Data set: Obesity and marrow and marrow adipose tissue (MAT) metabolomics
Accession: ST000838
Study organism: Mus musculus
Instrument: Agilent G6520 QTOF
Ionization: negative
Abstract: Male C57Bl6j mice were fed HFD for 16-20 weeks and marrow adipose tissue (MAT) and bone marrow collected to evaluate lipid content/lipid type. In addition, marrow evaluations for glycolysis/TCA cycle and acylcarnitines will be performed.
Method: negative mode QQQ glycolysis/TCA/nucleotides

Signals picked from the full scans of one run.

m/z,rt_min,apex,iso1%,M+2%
741.359,1.84,2.3e3,-,-
709.347,1.84,2.3e3,-,-
574.256,1.84,2.1e3,-,-
504.269,1.84,2.0e3,-,-
446.236,1.84,1.9e3,-,-
601.274,1.86,7.4e3,31,61
541.247,1.86,6.7e3,-,-
657.305,1.86,6.3e3,33,79
673.316,1.86,5.4e3,36,-
613.281,1.86,5.2e3,41,-
569.261,1.86,5.1e3,-,-
641.304,1.86,4.8e3,42,98
525.245,1.86,4.5e3,29,-
513.292,1.86,4.4e3,-,-
445.201,1.86,4.2e3,-,-
729.352,1.86,4.1e3,42,-
553.256,1.86,3.9e3,35,-
687.316,1.86,3.6e3,40,-
531.255,1.86,3.4e3,-,-
523.245,1.86,3.4e3,33,-
663.335,1.86,3.1e3,-,-
544.244,1.86,3.1e3,-,-
645.295,1.86,3.0e3,43,-
433.294,1.86,3.0e3,-,-
635.315,1.86,3.0e3,39,98
607.306,1.86,3.0e3,-,-
551.272,1.86,3.0e3,-,-
693.325,1.86,3.0e3,41,-
444.242,1.86,2.8e3,-,-
683.330,1.86,2.8e3,-,-
805.377,1.86,2.6e3,41,-
609.294,1.86,2.5e3,39,-
419.209,1.86,2.5e3,-,-
803.383,1.86,2.3e3,-,-
725.357,1.86,2.1e3,48,-
599.278,1.88,6.0e3,-,-
529.239,1.88,5.7e3,-,-
581.284,1.88,4.8e3,-,-
155.073,1.88,4.4e3,-,-
417.325,1.88,4.3e3,27,-
537.253,1.88,4.1e3,29,-
639.317,1.88,4.1e3,39,-
611.289,1.88,3.8e3,33,-
625.305,1.88,3.5e3,-,-
653.319,1.88,3.2e3,37,-
661.317,1.88,3.0e3,37,-
411.169,1.88,2.8e3,-,-
407.192,1.88,2.8e3,-,-
651.313,1.88,2.8e3,32,-
705.326,1.88,2.8e3,-,-
703.329,1.88,2.7e3,-,-
371.163,1.88,2.5e3,-,-
679.342,1.88,2.4e3,-,-
787.380,1.88,2.4e3,47,-
707.331,1.88,2.3e3,-,-
775.370,1.88,2.0e3,45,107
505.257,1.89,4.6e3,29,57
561.262,1.89,4.1e3,34,-
713.345,1.89,3.8e3,41,-
491.254,1.89,3.8e3,-,-
445.209,1.89,3.7e3,-,-
567.272,1.89,3.6e3,-,-
677.317,1.89,3.5e3,33,-
451.214,1.89,3.2e3,-,-
509.246,1.89,3.0e3,37,-
535.249,1.89,3.0e3,-,-
437.194,1.89,2.7e3,-,-
533.253,1.89,2.7e3,-,-
383.148,1.89,2.5e3,-,-
421.197,1.89,2.2e3,-,-
672.324,1.89,2.2e3,-,-
725.347,1.89,2.0e3,49,-
359.181,1.89,1.9e3,-,-
283.267,1.91,3.4e4,21,-
675.313,1.91,4.7e3,-,-
655.316,1.91,4.4e3,39,-
603.274,1.91,4.4e3,-,-
521.256,1.91,4.2e3,-,-
463.227,1.91,4.2e3,28,81
453.199,1.91,4.1e3,-,-
433.220,1.91,4.0e3,-,-
595.284,1.91,3.9e3,32,-
519.237,1.91,3.9e3,-,-
517.246,1.91,3.7e3,-,-
685.324,1.91,3.5e3,-,-
457.200,1.91,3.5e3,-,-
531.246,1.91,3.4e3,-,-
473.236,1.91,3.2e3,-,-
549.281,1.91,3.1e3,-,-
475.246,1.91,3.0e3,-,-
375.188,1.91,2.9e3,-,-
118.906,1.91,2.9e3,-,-
769.382,1.91,2.1e3,-,-
139.078,1.91,2.0e3,-,-
399.189,1.91,2.0e3,-,-
469.201,1.93,6.3e3,-,-
447.225,1.93,5.7e3,24,68
113.062,1.93,5.2e3,-,-
619.284,1.93,4.7e3,37,-
373.189,1.93,4.0e3,-,-
579.282,1.93,3.0e3,-,-
403.197,1.93,3.0e3,-,-
417.213,1.93,2.6e3,-,-
116.909,1.93,2.5e3,-,-
695.345,1.93,2.5e3,46,-
401.195,1.93,2.4e3,-,-
256.240,1.93,2.2e3,-,-
393.278,1.93,1.9e3,-,-
59.015,1.94,6.0e3,-,-
493.236,1.94,6.0e3,31,56
389.187,1.94,5.9e3,21,-
565.286,1.94,4.3e3,-,-
505.250,1.94,4.1e3,-,-
523.257,1.94,3.5e3,-,-
479.224,1.94,2.6e3,-,-
317.163,1.94,2.3e3,-,-
369.154,1.94,2.1e3,-,-
125.098,1.94,2.0e3,-,-
108.998,1.96,1.4e4,-,-
123.014,1.96,4.8e3,-,-
435.222,1.96,2.5e3,-,-
387.168,1.96,2.5e3,-,-
413.181,1.96,2.5e3,-,-
241.114,1.96,2.4e3,-,-
185.086,1.96,2.2e3,-,-
345.156,1.96,2.2e3,-,-
273.138,1.96,2.1e3,-,-
355.165,1.96,1.9e3,-,-
477.236,1.98,3.5e3,-,-
333.161,1.98,3.0e3,-,-
415.196,1.98,2.4e3,-,-
225.115,1.98,2.0e3,-,-
271.124,1.98,2.0e3,-,-
347.173,1.98,2.0e3,-,-
197.810,1.99,4.7e3,-,-
405.189,1.99,3.2e3,-,-
195.813,2.01,4.4e3,-,-
543.239,2.04,1.0e4,-,-
425.170,2.04,8.6e3,24,-
245.046,2.04,8.6e3,-,-
483.210,2.04,8.2e3,-,-
258.924,2.04,6.0e3,-,-
439.182,2.04,4.9e3,28,-
330.924,2.04,4.5e3,27,-
467.211,2.04,4.4e3,-,-
409.176,2.04,3.8e3,-,-
395.161,2.04,3.0e3,-,-
312.912,2.04,2.8e3,-,-
351.133,2.04,2.1e3,-,-
653.312,2.04,1.9e3,-,-
499.210,2.06,1.0e4,-,-
617.273,2.06,9.6e3,33,54
557.246,2.06,9.1e3,29,-
427.178,2.06,8.5e3,24,-
485.216,2.06,8.0e3,-,-
441.181,2.06,6.9e3,-,-
615.281,2.06,6.4e3,33,-
545.243,2.06,6.1e3,-,-
471.209,2.06,6.0e3,-,-
455.186,2.06,5.6e3,-,-
248.048,2.06,4.1e3,-,-
381.143,2.06,3.9e3,-,-
397.159,2.06,3.5e3,-,-
423.179,2.06,3.4e3,-,-
268.804,2.06,3.1e3,-,-
367.142,2.06,3.0e3,-,-
486.231,2.06,2.7e3,-,-
703.318,2.06,2.1e3,-,-
339.129,2.06,2.1e3,-,-
92.930,2.06,2.0e3,-,-
266.806,2.06,2.0e3,-,-
477.213,2.06,1.9e3,-,-
270.801,2.06,1.9e3,-,-
136.894,2.08,2.0e4,-,-
487.216,2.08,6.1e3,-,-
691.313,2.08,5.6e3,-,-
413.169,2.08,4.8e3,-,-
587.265,2.08,4.0e3,-,-
473.210,2.08,3.7e3,-,-
263.056,2.08,2.5e3,-,-
353.141,2.08,2.3e3,-,-
542.253,2.08,2.1e3,-,-
135.897,2.09,6.5e3,-,-
453.185,2.09,3.7e3,-,-
407.195,2.09,3.5e3,-,-
355.147,2.09,3.2e3,-,-
331.109,2.09,3.2e3,-,-
484.221,2.09,2.2e3,-,-
134.896,2.11,5.6e4,-,-
261.060,2.11,5.4e3,-,-
372.145,2.11,2.8e3,-,-
137.894,2.11,2.6e3,-,-
317.106,2.11,2.4e3,-,-
528.247,2.11,2.0e3,-,-
247.044,2.13,2.7e4,-,-
249.037,2.13,1.2e4,-,-
501.218,2.13,1.2e4,27,-
543.248,2.13,6.7e3,30,-
132.902,2.13,3.2e3,-,-
311.123,2.13,2.1e3,-,-
313.113,2.14,5.0e3,16,-
355.151,2.14,4.0e3,-,-
500.219,2.14,3.1e3,-,-
274.055,2.14,2.4e3,-,-
359.131,2.14,2.2e3,-,-
607.272,2.14,2.0e3,-,-
429.188,2.16,6.9e3,26,-
128.037,2.16,2.4e3,-,-
692.314,2.16,2.3e3,-,-
559.252,2.18,8.4e3,30,-
573.246,2.18,8.0e3,-,-
329.107,2.18,6.2e3,-,-
357.142,2.18,3.6e3,-,-
399.159,2.18,3.6e3,-,-
158.913,2.18,2.3e3,-,-
621.324,2.19,3.6e4,38,41
371.150,2.19,6.8e3,-,-
194.908,2.19,5.1e3,-,-
369.144,2.19,4.5e3,-,-
373.151,2.19,3.9e3,-,-
283.100,2.19,2.8e3,-,-
160.913,2.19,2.8e3,-,-
100.935,2.19,2.3e3,-,-
116.930,2.21,5.3e4,11,4
585.346,2.21,2.8e4,40,-
443.180,2.21,8.5e3,-,-
383.150,2.21,4.6e3,-,-
415.176,2.21,4.6e3,-,-
385.149,2.21,4.6e3,-,-
327.121,2.21,3.6e3,-,-
114.936,2.21,3.2e3,-,-
583.306,2.21,3.0e3,37,-
955.978,2.21,2.9e3,-,-
367.149,2.21,2.6e3,-,-
341.134,2.21,2.4e3,-,-
386.154,2.21,2.2e3,-,-
387.150,2.23,9.7e3,-,-
431.182,2.23,6.9e3,-,-
631.283,2.23,6.1e3,-,-
385.154,2.23,4.7e3,-,-
595.285,2.23,3.0e3,-,-
574.249,2.23,2.3e3,-,-
551.254,2.23,2.1e3,-,-
493.224,2.23,2.0e3,-,-
461.188,2.24,1.2e4,-,-
575.251,2.24,1.2e4,30,72
519.225,2.24,1.2e4,-,-
445.189,2.24,1.1e4,20,-
517.216,2.24,1.1e4,-,-
649.291,2.24,9.9e3,27,74
591.254,2.24,9.0e3,-,-
533.224,2.24,8.2e3,24,-
633.288,2.24,7.9e3,28,73
579.255,2.24,7.7e3,-,-
459.188,2.24,7.7e3,-,-
505.222,2.24,7.6e3,34,29
475.196,2.24,7.2e3,-,-
561.251,2.24,6.8e3,27,86
531.230,2.24,6.8e3,35,-
647.284,2.24,6.7e3,34,-
607.263,2.24,6.4e3,-,-
401.160,2.24,6.3e3,-,-
457.189,2.24,6.2e3,-,-
589.255,2.24,5.9e3,38,-
463.197,2.24,5.8e3,-,-
537.238,2.24,5.7e3,-,-
403.170,2.24,5.7e3,-,-
521.241,2.24,5.6e3,21,-
489.214,2.24,5.6e3,-,-
617.287,2.24,5.5e3,-,-
473.201,2.24,5.4e3,-,-
619.281,2.24,5.3e3,30,-
549.240,2.24,5.2e3,-,-
477.208,2.24,5.1e3,25,-
447.194,2.24,5.1e3,23,-
637.293,2.24,4.7e3,38,-
343.120,2.24,4.5e3,-,-
611.276,2.24,4.3e3,34,-
689.321,2.24,4.2e3,-,-
765.351,2.24,3.9e3,36,64
481.229,2.24,3.8e3,-,-
645.292,2.24,3.6e3,-,-
613.294,2.24,3.5e3,30,-
629.292,2.24,3.5e3,-,-
539.260,2.24,3.5e3,-,-
703.328,2.24,3.1e3,-,-
711.335,2.24,3.1e3,-,-
695.323,2.24,3.0e3,-,-
565.263,2.24,3.0e3,-,-
719.332,2.24,2.8e3,24,-
523.264,2.24,2.8e3,-,-
763.356,2.24,2.7e3,44,-
639.308,2.24,2.5e3,-,-
391.185,2.24,2.1e3,-,-
363.155,2.24,2.0e3,-,-
535.225,2.26,1.2e4,27,-
593.262,2.26,9.4e3,26,-
723.329,2.26,6.3e3,35,74
667.301,2.26,6.3e3,28,-
705.323,2.26,5.6e3,33,96
663.302,2.26,4.9e3,-,-
721.325,2.26,4.5e3,31,-
709.326,2.26,4.3e3,35,-
683.308,2.26,4.3e3,-,-
669.315,2.26,4.1e3,-,-
679.309,2.26,4.0e3,-,-
739.332,2.26,3.9e3,39,-
685.322,2.26,3.8e3,-,-
727.345,2.26,3.8e3,-,-
677.304,2.26,3.7e3,-,-
779.357,2.26,3.7e3,-,-
781.366,2.26,3.3e3,-,-
741.341,2.26,3.3e3,-,-
749.351,2.26,2.9e3,41,95
797.367,2.26,2.9e3,-,-
743.354,2.26,2.6e3,-,-
795.361,2.26,2.5e3,-,-
735.347,2.26,2.4e3,21,-
761.359,2.26,2.2e3,-,-
753.349,2.26,2.2e3,-,-
801.380,2.26,2.2e3,-,-
610.271,2.26,2.0e3,-,-
807.390,2.26,1.9e3,-,-
500.238,2.28,4.4e3,-,-
653.305,2.28,2.9e3,-,-
153.870,2.28,2.8e3,-,-
794.958,2.28,2.2e3,-,-
944.946,2.28,2.0e3,-,-
197.810,2.29,7.6e3,-,-
195.813,2.29,5.6e3,-,-
199.807,2.29,3.6e3,-,-
264.164,2.29,3.2e3,-,-
744.958,2.29,2.1e3,-,-
130.994,2.31,2.5e3,-,-
280.987,2.31,2.1e3,-,-
380.980,2.33,3.5e3,-,-
180.992,2.33,2.4e3,-,-
430.978,2.34,2.2e3,-,-
248.975,2.36,1.4e5,3,-
461.272,2.38,1.9e3,-,-
330.980,2.41,2.5e3,-,-
473.285,2.43,3.2e3,39,-
413.110,2.44,2.5e3,-,-
421.230,2.46,6.9e4,23,7
230.989,2.47,2.3e3,-,-
287.056,2.51,2.0e3,-,-
293.181,2.52,4.4e3,19,-
309.178,2.56,1.9e3,-,-
339.202,2.59,3.6e3,20,-
265.150,2.62,7.0e3,17,7
325.187,2.64,1.6e4,21,10
283.071,2.64,8.1e3,10,-
311.172,2.71,1.7e4,21,8
297.155,2.77,6.4e3,20,-
322.168,2.84,4.9e3,24,-
283.267,2.87,9.5e4,20,2
281.251,2.94,2.1e4,27,-
168.991,2.94,7.4e3,-,-
269.250,2.97,3.8e3,23,-
251.098,2.99,1.2e4,12,7
249.034,3.02,9.3e3,-,-
255.235,3.04,6.5e4,18,2
134.049,3.09,1.0e4,11,-
313.043,3.10,5.1e3,18,-
429.131,3.12,3.2e3,25,-
253.220,3.12,3.0e3,-,-
241.220,3.15,3.6e3,20,-
427.132,3.15,3.5e3,-,-
245.046,3.17,5.4e4,-,-
391.021,3.17,5.9e3,-,-
59.015,3.17,2.9e3,-,-
247.043,3.19,3.3e4,12,-
209.069,3.19,1.1e4,-,-
246.050,3.22,5.3e3,-,-
119.036,3.24,7.7e3,7,-
227.204,3.24,6.2e3,20,-
101.026,3.24,1.9e3,-,-
477.237,3.40,4.2e3,31,-
403.200,3.42,4.9e3,24,22
347.138,3.47,2.9e3,-,-
199.172,3.50,1.4e4,14,-
551.274,3.50,2.2e3,-,-
153.024,3.54,3.6e3,-,-
461.248,3.55,2.6e3,37,-
447.228,3.55,2.2e3,-,-
493.233,3.60,2.2e3,27,-
419.198,3.65,3.5e3,25,-
345.156,3.65,2.9e3,-,-
293.179,3.73,5.5e3,22,-
193.084,3.83,2.8e3,-,-
419.203,3.85,1.9e3,-,-
171.140,3.92,2.8e3,16,-
285.108,3.97,2.0e3,-,-
261.060,4.05,3.2e3,-,-
289.130,4.08,5.0e3,-,-
157.125,4.12,4.1e3,-,-
327.021,4.13,1.9e3,-,-
273.135,4.33,2.4e3,-,-
143.109,4.40,3.7e3,12,-
110.979,4.41,2.9e3,-,-
